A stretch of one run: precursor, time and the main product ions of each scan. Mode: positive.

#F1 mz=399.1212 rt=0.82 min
399.125:100 205.069:54 219.086:24 237.068:8 219.029:7 217.073:7

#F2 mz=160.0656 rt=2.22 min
117.058:100 132.082:48 131.071:33 61.941:13 133.085:7 130.067:7 118.062:6 118.097:6 134.066:5

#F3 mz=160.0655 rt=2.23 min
117.057:100 132.080:48 131.073:45 118.061:11 130.068:10 72.935:8 89.042:8

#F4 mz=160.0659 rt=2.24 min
117.057:100 132.081:65 131.070:44 133.082:12 118.063:11 130.070:10 72.934:8 91.056:8 105.073:6 92.049:6

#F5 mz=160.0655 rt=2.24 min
117.057:100 132.081:49 131.074:43 118.059:14 105.068:9 130.066:7 91.052:6 92.050:5 116.048:5 72.936:4

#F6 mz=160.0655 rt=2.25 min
117.058:100 131.071:44 132.081:44 118.061:14 90.051:7 72.937:6 89.039:6 130.069:6 133.093:5 91.052:4

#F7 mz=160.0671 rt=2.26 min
117.057:100 132.081:56 131.073:36 118.061:17 130.065:7 72.936:6 133.081:6 65.040:5 110.061:4

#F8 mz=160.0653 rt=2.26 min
117.056:100 132.079:60 131.072:33 130.065:9 118.065:7 91.056:5 133.079:5 105.074:4 72.936:4

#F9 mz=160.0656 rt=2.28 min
117.058:100 132.080:74 131.073:43 118.059:17 130.065:13 133.087:7 72.938:7 91.055:6 92.047:5 89.050:5

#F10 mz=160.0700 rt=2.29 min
117.056:100 132.080:39 131.071:31 130.066:9 72.937:7 118.061:7 91.051:5 133.083:5 89.037:5 115.052:4

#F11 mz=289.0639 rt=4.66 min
153.020:100 163.041:64 145.028:12 179.033:10 135.041:9 164.046:8 205.053:7 123.043:6 111.004:6 101.055:5

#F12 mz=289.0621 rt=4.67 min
153.018:100 163.040:61 135.046:9 145.030:9 164.047:5 123.041:5 179.051:4

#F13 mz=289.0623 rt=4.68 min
153.018:100 163.039:71 145.031:11 164.044:9 139.034:9 135.045:8 123.042:8 179.036:6 205.046:6 154.023:6

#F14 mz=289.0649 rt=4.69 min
153.018:100 163.040:53 145.031:11 164.040:7 135.043:7 95.049:5 154.019:5 112.007:5 177.082:4 159.044:3

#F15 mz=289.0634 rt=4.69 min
153.019:100 163.039:63 145.031:16 154.021:10 117.036:7 135.047:7 164.040:6 155.045:5 179.030:4 153.100:4

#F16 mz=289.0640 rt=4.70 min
153.018:100 163.040:63 135.044:11 154.019:6 145.028:5 164.047:5 117.039:5 123.048:4 139.040:4 107.048:4

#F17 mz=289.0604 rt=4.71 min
153.017:100 163.039:75 111.005:12 145.023:9 135.045:8 154.023:7 164.044:6 123.043:5 247.054:4 117.029:4

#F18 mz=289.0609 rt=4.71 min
153.018:100 163.039:67 145.029:10 117.031:8 135.043:7 164.047:7 111.006:7 123.043:5 179.037:5 139.040:5

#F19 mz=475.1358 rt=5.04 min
207.065:100 175.040:14 208.067:13 177.051:7 412.758:5 159.028:4 369.126:4 147.043:4 297.107:4

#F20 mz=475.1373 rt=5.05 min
207.066:100 175.041:16 208.068:14 177.052:5 297.112:5 141.016:4 147.041:3 299.106:3

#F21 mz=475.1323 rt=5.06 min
207.067:100 208.067:13 175.037:12 147.061:3 67.048:3 209.078:3 109.036:2

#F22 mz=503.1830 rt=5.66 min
137.059:100 311.127:61 175.075:45 279.100:28 161.061:26 312.135:24 323.126:22 187.082:21 138.064:20 291.100:15

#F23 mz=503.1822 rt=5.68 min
137.060:100 311.127:61 175.075:36 161.059:29 279.102:27 187.074:25 323.129:24 251.106:14 312.129:13 280.103:11

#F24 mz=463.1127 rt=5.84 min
287.056:100 343.083:13 288.057:13 313.073:11 367.085:7 409.091:3 289.064:3 397.091:3 303.044:2 391.106:2

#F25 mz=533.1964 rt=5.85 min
167.069:100 341.140:40 187.073:22 177.057:21 175.076:20 168.076:14 309.113:14 321.114:11 353.143:10 199.072:9

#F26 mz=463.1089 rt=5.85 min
287.055:100 343.086:16 288.059:11 313.082:7 367.085:6 427.105:6 409.089:4 397.074:3 289.068:2 303.049:2

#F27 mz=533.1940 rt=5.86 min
167.070:100 187.078:37 341.138:32 175.076:22 321.105:16 353.140:16 177.060:14 161.058:14 168.071:14 207.069:11

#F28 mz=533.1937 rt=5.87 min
167.069:100 341.142:35 175.072:30 187.076:25 353.135:21 342.139:20 321.111:19 177.052:15 191.068:15 309.116:11

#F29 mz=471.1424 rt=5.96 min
163.039:100 85.028:38 71.049:27 325.090:23 129.055:21 164.047:11 147.066:10 326.108:2 86.031:2 83.048:2

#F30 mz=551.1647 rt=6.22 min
177.055:100 339.109:14 178.057:14 145.027:6 321.094:4 195.063:4 353.151:4 497.236:3 137.060:2 162.114:2

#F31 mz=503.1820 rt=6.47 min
137.059:100 175.076:55 311.136:30 85.025:28 291.107:21 323.126:18 279.102:17 161.059:17 163.076:13 187.073:11

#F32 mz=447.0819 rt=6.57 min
271.058:100 272.063:17 287.052:16 273.054:4 215.145:4

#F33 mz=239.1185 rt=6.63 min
83.049:100 141.054:24 81.068:23 69.032:19 155.070:14 95.086:13 84.051:11 67.056:10 127.082:10 95.051:9

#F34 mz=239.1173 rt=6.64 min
83.049:100 69.033:18 95.050:17 81.069:14 141.055:13 79.054:10 107.084:9 125.095:8 91.055:7 155.071:7

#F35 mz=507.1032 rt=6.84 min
331.079:100 207.066:36 332.086:16 333.104:13 208.070:8 339.119:7 205.160:7 179.032:7 279.183:6 93.070:5

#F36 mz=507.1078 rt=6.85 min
331.079:100 332.085:28 207.065:27 333.097:17 208.068:8 352.096:7 179.033:7 177.057:5

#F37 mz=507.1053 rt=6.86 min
331.081:100 207.067:24 332.085:22 333.103:21 507.107:10 177.052:7 153.024:6 149.096:5 175.034:5 385.106:4

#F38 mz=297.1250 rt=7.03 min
83.049:100 125.056:28 79.052:27 81.068:24 135.112:20 93.071:13 95.084:13 107.048:12 149.060:10 121.102:9

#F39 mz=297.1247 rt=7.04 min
83.049:100 125.061:30 79.053:27 135.120:27 81.069:23 93.070:19 97.066:17 149.060:16 95.085:16 121.069:16

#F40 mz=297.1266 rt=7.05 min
83.049:100 125.059:41 93.071:24 81.069:23 139.075:20 79.055:18 107.084:16 95.087:15 97.067:15 135.111:13

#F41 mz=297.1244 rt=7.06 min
83.049:100 125.061:35 79.053:24 81.067:23 135.116:21 107.086:15 93.069:15 121.064:13 97.061:11 95.084:11

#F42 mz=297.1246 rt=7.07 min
83.048:100 125.060:44 135.115:24 93.069:24 97.066:23 81.069:22 79.054:18 149.061:15 107.053:14 95.087:11

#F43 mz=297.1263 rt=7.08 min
83.048:100 125.059:61 93.070:38 81.071:36 135.116:24 107.085:15 79.052:14 91.054:12 111.085:12 121.076:12

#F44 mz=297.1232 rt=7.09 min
83.049:100 125.060:38 95.086:26 135.118:22 81.069:21 79.054:17 93.069:15 107.086:13 97.063:13 107.049:13

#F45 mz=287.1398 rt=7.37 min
83.049:100 125.059:62 121.066:26 139.075:22 135.117:14 145.102:12 97.065:11 93.071:10 153.052:10 107.048:8

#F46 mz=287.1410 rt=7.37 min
83.048:100 125.057:35 81.068:24 121.065:18 135.117:14 93.070:14 153.052:13 95.085:11 163.113:10 79.052:9

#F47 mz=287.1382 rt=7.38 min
83.049:100 125.059:37 81.070:14 135.119:10 121.065:10 97.064:9 153.054:9 195.063:9 126.063:8 163.112:8

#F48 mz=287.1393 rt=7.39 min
83.049:100 125.058:37 139.075:18 121.064:15 135.115:13 163.106:12 93.070:11 79.054:10 167.074:10 97.065:7

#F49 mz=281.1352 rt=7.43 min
83.050:100 84.053:13 163.087:7 107.052:6 117.079:4

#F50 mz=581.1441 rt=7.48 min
333.095:100 179.031:24 334.097:17 153.014:16 207.061:12 127.047:8 145.048:7 237.202:5

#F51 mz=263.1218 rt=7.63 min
83.049:100 135.084:13 95.014:12 105.070:6 151.089:6 136.081:6 91.057:6 177.091:5 133.105:5 71.052:5

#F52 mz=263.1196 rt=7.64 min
83.048:100 135.079:28 95.014:15 84.052:10 136.084:8 79.053:8 121.062:7 123.080:6 121.096:6 105.070:5

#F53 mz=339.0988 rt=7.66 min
177.054:100 145.027:34 178.058:14 97.027:7 81.031:6 73.029:6 137.059:6 151.044:6 146.033:5 85.030:5

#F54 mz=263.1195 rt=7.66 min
83.049:100 135.080:15 105.069:11 95.012:10 84.050:8 119.108:5 134.096:5 117.069:5 163.080:4 187.093:4

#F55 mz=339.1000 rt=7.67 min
177.054:100 145.031:31 178.057:17 97.028:14 149.058:5 195.075:4 155.093:4 81.032:4 207.063:4 146.031:4

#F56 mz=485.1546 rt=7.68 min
177.054:100 85.028:34 71.050:28 129.054:23 178.055:17 339.105:14 207.085:7 86.029:6 147.064:6 340.118:6

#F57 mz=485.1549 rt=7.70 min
177.053:100 85.028:43 71.048:21 129.054:18 339.107:12 147.065:9 178.057:8 207.072:5 287.093:4 130.077:4

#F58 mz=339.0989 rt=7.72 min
177.055:100 145.027:23 178.059:13 97.028:10 195.069:7 85.027:5 117.032:4 339.103:4 147.054:4 146.028:4

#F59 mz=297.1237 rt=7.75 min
83.049:100 81.067:11 121.063:10 163.035:8 93.068:8 109.101:6 137.065:5 149.066:5 125.056:5 135.112:5

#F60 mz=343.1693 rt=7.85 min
83.048:100 163.073:15 149.060:15 167.069:15 121.066:12 95.051:10 84.051:9 93.069:9 81.067:8 161.096:7

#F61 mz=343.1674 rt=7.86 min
83.049:100 125.059:24 149.058:17 181.086:16 163.076:12 167.065:12 139.075:11 69.032:10 81.067:10 111.078:9

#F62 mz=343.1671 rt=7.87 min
83.048:100 125.058:27 135.079:14 139.070:13 163.072:11 93.068:10 167.070:7 149.077:7 201.125:7 97.025:6

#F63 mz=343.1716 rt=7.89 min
83.048:100 181.084:16 149.061:13 139.072:13 163.076:12 69.032:12 93.070:10 167.071:10 84.050:10 107.086:9

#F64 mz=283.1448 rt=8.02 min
83.048:100 149.058:24 121.065:19 93.070:12 95.012:10 125.057:10 84.052:7 111.007:6 81.034:5 131.045:5

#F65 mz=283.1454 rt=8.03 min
83.048:100 149.060:21 121.065:20 93.069:9 95.013:9 91.054:6 163.075:6 125.059:4 131.044:4 107.047:4

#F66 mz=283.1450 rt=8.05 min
83.049:100 121.064:27 149.058:24 95.012:13 93.071:11 125.061:5 139.074:5 111.006:5 84.051:5 79.053:5

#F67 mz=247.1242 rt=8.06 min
83.049:100 121.066:52 93.071:34 91.054:28 149.059:22 135.077:14 131.050:9 131.085:8 134.052:6 119.084:6

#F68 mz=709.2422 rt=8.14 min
207.065:100 311.134:20 208.067:17 137.063:15 369.115:13 323.124:10 175.039:6 138.064:5 312.130:5 324.139:5

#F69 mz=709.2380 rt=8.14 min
207.065:100 311.129:17 208.071:11 137.057:11 369.113:9 351.104:9 323.127:8 369.165:7 175.065:5 147.043:4

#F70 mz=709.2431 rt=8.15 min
207.065:100 137.060:26 323.131:22 311.131:15 208.070:13 175.069:11 369.121:10 175.040:10 351.100:7 351.169:6

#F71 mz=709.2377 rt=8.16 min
207.067:100 311.123:24 137.059:24 323.121:15 208.067:12 369.121:12 351.106:11 177.067:9 97.027:6 175.038:6

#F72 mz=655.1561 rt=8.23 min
207.066:100 329.064:60 208.063:13 449.109:10 637.151:6 326.127:6 369.132:6 330.155:6 547.464:6 330.077:5

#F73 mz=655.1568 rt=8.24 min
207.065:100 329.066:28 655.166:15 330.066:9 208.073:9 175.039:7 431.104:6 207.155:4

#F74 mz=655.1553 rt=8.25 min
207.064:100 329.068:30 208.072:11 330.059:7 175.040:6 449.107:6 637.144:4 147.047:4 406.771:3

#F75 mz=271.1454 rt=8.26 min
83.049:100 81.069:51 125.060:49 151.075:44 95.086:36 99.007:29 79.053:27 135.116:27 137.060:25 105.069:25

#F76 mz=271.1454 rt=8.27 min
83.049:100 125.061:48 95.086:39 71.012:36 81.070:34 151.076:34 99.007:32 133.063:31 135.117:25 123.080:25

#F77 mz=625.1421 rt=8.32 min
177.055:100 329.064:61 178.059:16 449.107:10 330.082:8 152.992:7 607.151:6 345.301:6 318.183:6 353.068:5

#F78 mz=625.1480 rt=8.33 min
177.055:100 329.068:26 625.148:16 178.053:9 287.055:6 607.136:6 330.067:5 608.239:5 449.112:5 145.034:4

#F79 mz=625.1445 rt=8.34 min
177.054:100 329.065:35 330.068:8 178.058:8 449.110:6 431.091:5 145.021:4 329.150:4 287.077:3 325.187:3

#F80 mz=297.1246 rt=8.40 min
83.048:100 81.068:13 105.069:12 93.071:10 107.046:10 165.056:9 125.064:9 163.041:9 79.053:8 111.083:6

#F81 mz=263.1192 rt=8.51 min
83.050:100 105.070:19 131.087:15 156.090:13 217.126:13 133.071:12 143.083:11 161.059:10 91.053:10 163.078:9

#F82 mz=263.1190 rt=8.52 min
83.049:100 105.070:31 173.130:12 217.125:10 161.053:9 131.086:9 171.113:8 133.065:8 158.101:8 143.084:7

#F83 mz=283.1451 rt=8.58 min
83.049:100 121.065:14 163.076:12 84.052:9 93.069:9 149.061:9 135.081:8 107.086:8 125.058:5 79.056:5

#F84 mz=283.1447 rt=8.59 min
83.049:100 163.075:16 121.066:16 149.060:15 93.070:10 135.082:10 84.052:6 81.069:6 69.032:5 79.052:5

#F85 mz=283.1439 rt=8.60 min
83.049:100 121.066:20 93.068:17 149.059:11 163.076:11 125.059:11 107.084:7 84.050:6 79.055:6 91.056:5

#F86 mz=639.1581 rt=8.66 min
207.067:100 313.067:41 639.160:23 314.069:12 433.105:10 208.068:9 175.039:8 433.159:7 208.110:6 209.070:6

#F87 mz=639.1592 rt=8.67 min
207.065:100 313.071:26 639.169:17 208.069:16 175.040:15 433.120:5 321.240:5 314.073:5 415.090:4 473.010:4

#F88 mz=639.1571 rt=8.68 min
207.065:100 313.067:57 639.166:18 314.078:11 208.073:7 175.036:7 433.102:6 314.032:6 137.054:6 621.157:5

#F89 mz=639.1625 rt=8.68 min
207.065:100 313.070:36 175.039:11 208.086:6 433.120:5 415.096:5 434.107:5 377.026:4 621.162:4 314.074:4

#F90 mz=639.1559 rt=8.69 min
207.066:100 313.072:33 175.043:10 208.064:9 433.105:6 147.048:5 207.154:5

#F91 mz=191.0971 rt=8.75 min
83.048:100 105.070:49 81.070:46 145.102:40 91.054:28 93.069:27 130.078:25 107.086:25 79.053:23 121.067:21

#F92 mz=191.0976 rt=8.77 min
83.048:100 105.070:92 81.070:80 145.103:42 93.071:41 91.054:37 107.085:36 130.079:34 77.038:25 79.054:22

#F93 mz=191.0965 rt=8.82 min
83.049:100 81.070:58 105.070:45 145.100:44 107.086:35 130.078:32 93.070:30 91.055:28 79.054:22 77.039:22

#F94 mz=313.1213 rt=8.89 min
83.049:100 175.042:14 84.056:13 121.064:9 151.040:9 135.116:9 165.054:9 93.068:8 107.088:8 141.049:8

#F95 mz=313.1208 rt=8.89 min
83.049:100 151.038:25 81.069:17 69.032:16 165.054:12 121.098:12 84.050:10 175.039:10 183.087:10 109.062:9

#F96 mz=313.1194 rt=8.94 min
83.049:100 151.038:14 165.055:11 147.044:9 69.031:7 123.044:7 193.051:6 109.100:6 175.039:6 121.100:6

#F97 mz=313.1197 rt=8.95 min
83.049:100 151.039:12 147.044:11 109.100:8 175.039:8 81.069:7 69.032:7 165.057:7 193.049:6 79.053:6

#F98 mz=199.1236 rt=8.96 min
79.055:100 81.069:76 83.049:75 93.070:55 135.116:46 97.065:46 95.086:36 125.059:35 107.086:28 91.054:24

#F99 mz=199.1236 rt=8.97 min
79.054:100 83.048:75 81.069:75 93.070:61 107.086:49 97.065:39 125.060:35 95.086:27 135.117:26 77.040:17

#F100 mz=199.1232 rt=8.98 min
79.054:100 81.069:78 83.049:76 93.070:65 107.085:46 125.060:36 135.116:33 97.066:33 95.086:22 77.038:20

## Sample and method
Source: Eremophila deserti
Instrument: micrOTOF-Q II
Run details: material: leaf extract; phylogenetic clade: ag; setting: widespread
Title: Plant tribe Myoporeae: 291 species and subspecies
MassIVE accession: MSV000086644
